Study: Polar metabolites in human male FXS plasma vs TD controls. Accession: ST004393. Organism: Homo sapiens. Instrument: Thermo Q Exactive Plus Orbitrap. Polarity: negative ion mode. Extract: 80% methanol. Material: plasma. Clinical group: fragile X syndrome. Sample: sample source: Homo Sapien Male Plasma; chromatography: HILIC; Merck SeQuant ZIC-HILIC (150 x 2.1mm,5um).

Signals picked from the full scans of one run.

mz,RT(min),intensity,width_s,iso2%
167.057,11.75,7.2e4,7,-
141.066,11.75,7.1e4,43,-
84.019,11.75,6.8e4,7,-
100.003,11.75,6.7e4,7,-
149.054,11.75,6.5e4,9,-
178.072,11.75,6.3e4,26,-
172.969,11.80,1.2e5,26,-
172.949,11.80,1.1e5,14,-
238.870,11.82,3.4e5,14,-
239.871,11.82,1.8e5,15,-
242.873,11.82,1.8e5,16,-
240.871,11.83,4.8e5,15,-
318.848,11.83,1.3e5,14,-
237.871,11.85,3.3e5,14,-
234.872,11.85,2.7e5,16,-
159.113,11.85,2.1e5,19,-
236.870,11.85,2.0e5,14,-
315.849,11.85,9.1e4,17,-
316.848,11.87,8.9e4,17,-
312.850,11.87,7.0e4,19,-
386.034,11.88,8.1e4,12,9
95.012,11.90,6.6e4,35,-
94.991,11.92,3.1e5,10,-
172.969,11.92,1.1e5,7,-
135.067,11.92,1.1e5,28,-
175.954,11.97,6.6e4,52,-
94.003,11.99,2.1e5,13,-
147.030,11.99,1.1e5,19,-
172.949,11.99,1.0e5,13,-
137.046,11.99,1.0e5,25,-
155.036,11.99,9.0e4,42,-
94.040,11.99,8.6e4,13,-
118.004,11.99,8.6e4,13,-
217.073,11.99,8.1e4,30,-
79.029,11.99,7.9e4,14,-
190.062,11.99,7.4e4,20,-
108.032,11.99,7.2e4,13,-
188.093,11.99,6.4e4,7,-
123.030,11.99,6.3e4,16,-
76.003,12.02,8.9e4,13,-
153.030,12.02,7.9e4,42,-
364.890,12.07,7.8e4,56,-
94.992,12.14,3.3e5,12,-
172.051,12.14,8.1e4,22,-
134.959,12.14,7.8e4,91,-
131.035,12.16,6.7e5,12,-
172.949,12.16,1.1e5,9,-
117.045,12.16,6.8e4,28,-
170.046,12.16,6.5e4,28,-
131.034,12.23,5.3e5,12,-
133.051,12.23,4.5e5,7,-
220.101,12.23,6.8e4,76,-
94.992,12.26,3.6e5,7,-
172.949,12.31,1.0e5,19,-
287.912,12.31,6.7e4,51,-
103.002,12.35,7.8e4,32,-
288.909,12.40,1.9e5,56,-
219.088,12.40,6.5e4,10,-
133.051,12.43,5.3e5,13,-
147.030,12.43,1.0e5,20,-
118.003,12.43,8.6e4,12,-
104.024,12.43,7.8e4,7,-
212.057,12.43,7.3e4,41,-
182.046,12.43,7.2e4,33,-
215.093,12.43,6.9e4,43,-
188.093,12.43,6.8e4,13,-
136.935,12.50,6.8e4,110,-
320.063,12.52,1.2e5,16,-
172.965,12.52,1.1e5,12,-
158.126,12.52,6.6e4,59,-
379.031,12.53,6.7e4,20,36
94.992,12.55,4.2e5,20,-
313.186,12.55,2.2e5,18,-
94.976,12.55,1.8e5,13,-
397.041,12.55,9.4e4,19,-
185.090,12.55,9.1e4,19,-
321.060,12.55,7.0e4,16,-
133.051,12.57,7.0e5,12,-
108.019,12.57,5.8e5,23,-
149.046,12.57,4.2e5,51,-
116.024,12.57,3.1e5,23,-
198.078,12.57,2.9e5,35,-
173.082,12.57,2.6e5,49,-
147.030,12.57,2.1e5,6,-
160.062,12.57,2.0e5,23,-
178.061,12.57,1.9e5,23,-
126.055,12.57,1.9e5,42,-
213.089,12.57,1.9e5,23,-
183.067,12.57,1.8e5,49,-
205.073,12.57,1.7e5,16,-
161.082,12.57,1.7e5,51,-
140.045,12.57,1.6e5,7,-
146.054,12.57,1.6e5,6,-
110.043,12.57,1.6e5,10,-
200.094,12.57,1.5e5,23,-
151.061,12.57,1.4e5,7,-
199.073,12.57,1.4e5,6,-
135.067,12.57,1.4e5,23,-
76.003,12.57,1.3e5,6,-
158.071,12.57,1.3e5,7,-
98.035,12.57,1.3e5,29,-
137.046,12.57,1.2e5,19,-
170.046,12.57,1.2e5,6,-
118.003,12.57,1.2e5,23,-
211.073,12.57,1.1e5,23,-
217.073,12.57,1.1e5,10,-
176.082,12.57,1.1e5,7,-
151.117,12.57,1.1e5,17,-
123.030,12.57,1.0e5,20,-
97.003,12.57,9.9e4,6,-
244.084,12.57,9.8e4,7,-
104.024,12.57,9.7e4,6,-
79.029,12.57,9.5e4,4,-
218.068,12.57,9.5e4,10,-
188.093,12.57,9.2e4,23,-
108.032,12.57,9.0e4,12,-
182.046,12.57,8.5e4,14,-
141.066,12.57,8.5e4,67,-
149.054,12.57,8.3e4,16,-
96.044,12.57,8.1e4,19,-
192.077,12.57,8.0e4,22,-
153.030,12.57,7.9e4,10,-
126.030,12.57,7.7e4,6,-
223.073,12.57,7.6e4,10,-
137.071,12.57,7.5e4,27,-
201.089,12.57,7.5e4,22,-
193.090,12.57,7.5e4,80,-
212.057,12.57,7.5e4,12,-
153.066,12.57,7.3e4,45,-
251.105,12.57,7.3e4,11,-
167.045,12.57,7.0e4,12,-
115.029,12.57,6.7e4,36,-
168.041,12.57,6.5e4,6,-
122.054,12.57,6.5e4,12,-
259.095,12.57,6.3e4,6,-
189.041,12.57,6.3e4,25,-
158.046,12.60,2.2e5,23,-
95.012,12.60,7.5e4,12,-
203.088,12.60,6.8e4,19,-
106.980,12.62,7.9e4,29,-
94.976,12.64,1.9e5,17,-
94.991,12.67,3.8e5,4,-
79.029,12.69,8.9e4,7,-
93.045,12.69,6.3e4,9,-
118.050,12.74,7.3e4,75,-
218.104,12.74,6.5e4,7,-
175.954,12.76,7.6e4,71,-
172.949,12.79,1.2e5,25,-
103.002,12.79,9.4e4,26,-
153.030,12.81,8.9e4,13,-
104.024,12.81,6.7e4,16,-
133.051,12.86,6.0e5,12,-
272.884,12.86,7.7e4,49,-
95.012,12.86,7.7e4,16,-
219.088,12.86,6.5e4,13,-
94.992,12.88,3.8e5,9,-
94.976,12.91,1.6e5,6,-
94.950,12.91,7.2e4,38,-
166.050,12.91,6.4e4,58,-
195.905,12.93,1.0e5,51,-
133.051,12.98,4.7e5,7,-
94.992,13.03,4.3e5,6,-
94.976,13.03,1.7e5,13,-
195.085,13.03,1.3e5,22,-
156.077,13.03,6.9e4,19,-
369.198,13.03,6.4e4,16,-
149.054,13.03,6.3e4,16,-
131.082,13.05,7.4e5,22,-
172.062,13.05,4.7e5,26,-
147.030,13.05,2.4e5,7,-
89.013,13.05,2.3e5,7,-
225.089,13.05,2.2e5,3,-
228.089,13.05,2.2e5,3,-
156.056,13.05,2.0e5,9,-
196.062,13.05,1.8e5,94,-
132.019,13.05,1.7e5,13,-
185.046,13.05,1.6e5,9,-
179.124,13.05,1.5e5,19,-
158.071,13.05,1.5e5,25,-
217.073,13.05,1.4e5,10,-
243.100,13.05,1.4e5,3,-
230.105,13.05,1.4e5,3,-
147.055,13.05,1.3e5,98,-
226.073,13.05,1.2e5,3,-
190.062,13.05,1.2e5,12,-
232.084,13.05,1.1e5,3,-
182.046,13.05,1.1e5,7,-
117.045,13.05,1.0e5,14,-
215.057,13.05,8.7e4,13,-
212.057,13.05,8.6e4,9,-
227.104,13.05,8.1e4,3,-
146.045,13.05,8.0e4,166,-
187.073,13.05,7.5e4,6,-
149.071,13.05,7.4e4,12,-
95.060,13.05,7.2e4,6,-
227.068,13.05,7.2e4,4,-
256.084,13.05,7.1e4,4,-
231.089,13.05,7.1e4,4,-
207.088,13.05,6.8e4,6,-
172.070,13.05,6.7e4,6,-
94.003,13.10,2.7e5,13,-
95.012,13.10,7.4e4,17,-
94.970,13.13,6.6e4,7,-
172.950,13.22,8.2e4,7,-
94.976,13.25,1.6e5,9,-
131.035,13.29,7.6e5,23,-
133.051,13.29,5.7e5,17,-
155.035,13.29,8.4e4,13,-
115.029,13.29,7.1e4,13,-
97.003,13.29,7.0e4,13,-
212.057,13.29,6.8e4,10,-
182.046,13.29,6.6e4,12,-
115.050,13.32,7.7e4,14,-
219.088,13.32,6.5e4,22,-
95.012,13.34,6.4e4,12,-
172.949,13.37,7.3e4,16,-
79.956,13.49,9.5e4,13,-
114.932,13.51,3.7e5,13,-
113.935,13.51,8.1e4,10,-
133.051,13.58,5.0e5,23,-
190.061,13.58,6.7e4,19,-
187.119,13.61,8.7e4,22,-
131.034,13.63,6.1e5,14,-
141.030,13.63,6.3e4,16,-
94.992,13.68,5.5e5,33,-
89.036,13.78,2.2e5,6,-
94.949,13.78,7.1e4,25,-
74.992,13.85,2.1e5,180,-
172.949,13.85,9.8e4,6,-
134.959,13.85,7.3e4,198,-
95.012,13.87,6.5e4,16,-
94.991,13.92,5.7e5,6,-
94.982,13.92,1.6e5,17,-
146.054,13.95,1.4e5,48,-
76.003,13.95,1.0e5,7,-
190.062,13.95,9.7e4,22,-
118.004,13.95,8.2e4,29,-
175.024,13.95,6.8e4,12,-
115.014,13.95,6.8e4,6,-
133.051,13.97,6.5e5,32,-
107.024,13.97,5.4e5,36,-
124.050,13.97,4.4e5,35,-
94.003,13.97,2.4e5,7,-
120.019,13.97,1.9e5,36,-
108.038,13.97,1.8e5,32,-
210.078,13.97,1.7e5,28,-
147.030,13.97,1.5e5,25,-
134.071,13.97,1.5e5,29,-
199.062,13.97,1.4e5,23,-
135.019,13.97,1.4e5,17,-
203.057,13.97,1.3e5,17,-
203.093,13.97,1.2e5,30,-
199.073,13.97,1.2e5,32,-
137.046,13.97,1.2e5,23,-
142.040,13.97,1.1e5,26,-
172.051,13.97,9.7e4,17,-
172.950,13.97,9.4e4,12,-
123.030,13.97,9.4e4,29,-
170.046,13.97,8.9e4,25,-
155.035,13.97,8.8e4,33,-
104.024,13.97,8.5e4,17,-
219.088,13.97,8.4e4,25,-
97.003,13.97,8.2e4,12,-
189.041,13.97,8.2e4,17,-
217.073,13.97,8.1e4,26,-
180.077,13.97,8.0e4,20,-
79.029,13.97,7.9e4,10,-
115.029,13.97,7.8e4,16,-
94.040,13.97,7.4e4,23,-
141.029,13.97,7.4e4,13,-
218.068,13.97,7.4e4,48,-
182.046,13.97,7.2e4,22,-
126.030,13.97,7.2e4,16,-
122.071,13.97,7.2e4,45,-
136.014,13.97,7.0e4,22,-
109.003,13.97,6.8e4,7,-
168.041,13.97,6.8e4,12,-
188.093,13.97,6.7e4,46,-
108.032,13.97,6.5e4,19,-
215.057,13.97,6.5e4,28,-
187.073,13.97,6.3e4,7,-
89.013,13.99,1.6e5,26,-
169.051,13.99,1.3e5,25,-
164.065,13.99,6.3e4,19,-
104.024,14.07,8.2e4,9,-
215.093,14.07,7.6e4,42,-
172.949,14.12,1.0e5,13,-
172.965,14.14,8.6e4,9,-
117.045,14.14,7.4e4,67,-
96.044,14.16,7.3e4,13,-
131.034,14.26,6.2e5,9,-
172.949,14.28,8.7e4,6,-
94.976,14.31,1.5e5,7,-
209.934,14.31,7.7e4,30,-
343.995,14.31,7.7e4,3,-
94.976,14.36,1.6e5,9,-
172.950,14.38,1.0e5,9,-
78.973,14.38,7.6e4,87,-
162.959,14.38,7.1e4,161,-
137.046,14.43,9.2e4,12,-
97.003,14.43,7.2e4,12,-
133.051,14.45,6.2e5,13,-
135.067,14.45,1.3e5,13,-
84.019,14.45,9.9e4,25,-
165.041,14.45,9.3e4,14,-
79.029,14.45,8.8e4,23,-
185.046,14.45,8.3e4,42,-
123.030,14.45,8.2e4,12,-
103.002,14.45,7.9e4,42,-
94.040,14.45,7.7e4,9,-
108.032,14.45,7.6e4,12,-
182.046,14.45,6.9e4,12,-
126.030,14.45,6.7e4,12,-
168.041,14.45,6.7e4,12,-
115.050,14.45,6.4e4,10,-
172.965,14.48,8.7e4,7,-
220.083,14.50,6.6e4,9,-
193.090,14.50,6.3e4,46,-
94.976,14.53,1.2e5,10,-
152.001,14.55,8.8e4,14,-
118.050,14.57,6.4e4,72,-
172.949,14.62,1.0e5,13,-
175.954,14.62,6.4e4,126,-
89.036,14.67,7.6e4,68,-
172.949,14.70,1.0e5,6,-
133.051,14.74,4.7e5,17,-
123.030,14.77,7.2e4,13,-
94.992,14.79,7.4e5,9,-
133.051,14.86,3.8e5,6,-
131.034,14.91,6.3e5,9,-
158.126,14.91,7.5e4,126,-
172.949,14.96,1.1e5,20,-
79.029,14.98,7.6e4,30,-
190.062,14.98,7.5e4,77,-
95.012,14.98,7.2e4,33,-
115.029,14.98,6.6e4,46,-
131.035,15.01,8.0e5,7,-
94.003,15.01,2.0e5,16,-
177.041,15.01,1.2e5,17,-
123.030,15.01,9.1e4,14,-
155.035,15.01,8.8e4,14,-
117.045,15.01,8.5e4,17,-
97.003,15.01,8.1e4,14,-
122.043,15.01,6.9e4,114,-
108.032,15.01,6.8e4,22,-
144.019,15.01,6.6e4,16,-
220.084,15.01,6.4e4,9,-
133.051,15.03,6.8e5,17,-
120.019,15.03,2.0e5,17,-
147.030,15.03,1.6e5,17,-
135.067,15.03,1.4e5,17,-
132.019,15.03,1.3e5,36,-
76.003,15.03,1.0e5,10,-
165.077,15.03,9.7e4,46,-
84.019,15.03,9.6e4,16,-
217.073,15.03,9.6e4,14,-
94.040,15.03,9.5e4,16,-
172.949,15.03,9.3e4,10,-
104.024,15.03,9.2e4,14,-
153.030,15.03,9.1e4,16,-
211.073,15.03,8.9e4,68,-
126.030,15.03,8.9e4,14,-
185.046,15.03,8.8e4,30,-
203.093,15.03,8.7e4,65,-
189.041,15.03,8.2e4,30,-
180.077,15.03,7.7e4,48,-
118.004,15.03,7.6e4,14,-
212.057,15.03,7.3e4,14,-
165.041,15.03,7.3e4,61,-
168.041,15.03,6.8e4,10,-
94.976,15.06,1.4e5,13,-
218.068,15.15,8.1e4,23,-
192.077,15.15,7.4e4,41,-
131.034,15.20,7.2e5,16,-
172.950,15.20,8.8e4,17,-
138.019,15.27,6.4e4,59,-
133.051,15.30,4.2e5,7,-
172.965,15.30,8.0e4,7,-
118.004,15.30,6.4e4,7,-
172.950,15.37,9.2e4,10,-
126.030,15.37,7.3e4,16,-
182.046,15.37,6.6e4,26,-
139.039,15.37,6.5e4,106,-
94.976,15.40,1.5e5,9,-
76.003,15.40,8.2e4,16,-
172.965,15.42,8.0e4,7,-
133.051,15.44,4.9e5,9,-
104.024,15.44,8.4e4,16,-
217.073,15.44,7.4e4,26,-
165.066,15.44,7.1e4,146,-
84.019,15.44,6.9e4,9,-
170.046,15.44,6.8e4,36,-
219.088,15.44,6.7e4,16,-
131.034,15.47,6.9e5,12,-
98.035,15.47,1.1e5,42,-
172.965,15.54,7.3e4,14,-
133.051,15.61,5.2e5,9,-
218.068,15.61,8.7e4,12,-
98.035,15.61,8.6e4,7,-
141.066,15.61,8.2e4,74,-
